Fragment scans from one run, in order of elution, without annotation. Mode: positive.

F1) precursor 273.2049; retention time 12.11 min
129.120 6
143.119 76
161.127 100
227.204 2
228.149 3
229.158 3
230.178 3
231.235 1
240.145 1
241.227 15
243.106 2
245.115 2
255.218 2
256.269 1

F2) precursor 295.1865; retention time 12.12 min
169.162 2
173.150 2
183.091 100
185.103 2
217.053 2
219.110 3
221.225 3
223.207 5
225.237 2
232.871 57
235.098 4
237.165 2
238.288 6
249.247 5
250.924 5
252.216 4
263.259 14
264.855 11
265.917 3
267.238 8
277.337 20
278.283 3

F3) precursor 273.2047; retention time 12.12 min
111.152 3
129.123 6
143.097 73
161.083 100
162.098 1
215.144 1
228.228 3
229.223 2
230.144 2
231.276 2
241.218 14
243.237 2
245.171 2

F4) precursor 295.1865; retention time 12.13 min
151.068 2
183.080 100
211.211 3
219.123 7
223.060 4
224.961 4
232.912 79
234.050 5
235.139 3
239.067 2
245.266 2
250.260 4
251.055 8
252.208 2
254.260 2
259.232 3
263.314 12
264.169 2
265.120 13
267.181 6
277.305 31
279.298 3

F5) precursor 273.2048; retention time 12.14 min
111.032 4
115.115 1
129.023 5
143.078 75
161.035 100
215.205 2
217.222 1
227.140 2
228.085 2
229.108 3
230.113 3
235.737 1
240.068 2
241.159 17
243.123 2
244.207 1
245.078 3
255.253 2
263.724 1

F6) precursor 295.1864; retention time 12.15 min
151.070 2
183.079 100
185.237 3
197.087 2
202.805 2
223.010 5
232.880 70
234.017 3
235.152 3
237.220 2
238.164 3
250.716 4
252.247 2
259.114 3
263.224 18
264.208 4
265.217 6
266.267 3
267.261 7
278.339 1
279.330 3
281.325 2

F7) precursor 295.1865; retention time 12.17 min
183.079 97
184.085 3
185.136 3
219.045 4
221.237 3
223.120 2
232.886 100
233.938 3
236.279 3
237.222 4
238.260 3
251.095 8
253.308 2
263.253 11
264.255 7
265.180 13
266.273 6
267.257 7
277.280 23
279.290 2
280.237 8
281.233 2

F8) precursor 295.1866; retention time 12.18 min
169.192 2
179.214 3
183.050 100
189.158 3
218.951 4
223.059 7
232.874 93
233.979 4
235.054 4
237.186 4
245.272 4
249.173 6
250.193 4
251.139 10
252.173 4
263.256 23
265.127 17
266.041 5
267.240 6
277.319 33
278.268 3
281.330 3

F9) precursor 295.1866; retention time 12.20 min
171.179 3
183.056 91
201.259 3
218.787 5
222.995 3
231.273 3
232.908 100
235.276 2
239.248 4
241.288 2
251.277 8
252.302 7
254.313 2
262.157 5
263.190 20
264.224 6
265.047 15
267.218 4
277.271 25
278.210 5
279.233 4
280.288 3

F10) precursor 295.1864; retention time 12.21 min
183.041 97
218.983 2
221.180 4
223.087 4
231.288 3
232.839 100
233.963 4
238.077 3
245.240 4
249.174 3
250.029 4
251.124 7
252.212 5
254.281 3
262.192 2
263.206 16
265.167 6
266.212 3
267.225 4
277.247 28
279.276 3
280.299 2

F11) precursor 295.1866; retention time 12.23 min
181.189 3
183.049 83
219.019 5
225.140 5
232.901 100
233.957 4
234.912 3
249.309 4
251.152 11
252.069 4
254.311 4
258.763 3
263.286 19
264.288 7
265.148 12
266.251 4
267.257 6
277.271 32
278.224 3
279.285 3
280.327 3
281.194 3

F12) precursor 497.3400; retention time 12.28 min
185.118 4
258.174 1
478.651 100
479.584 51

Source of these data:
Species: Homo sapiens
Acquired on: LTQ Orbitrap Velos (Thermo Scientific)
Sample: material: maternal plasma
Title: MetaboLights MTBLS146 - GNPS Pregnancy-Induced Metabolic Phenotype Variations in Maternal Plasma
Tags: Homo sapiens
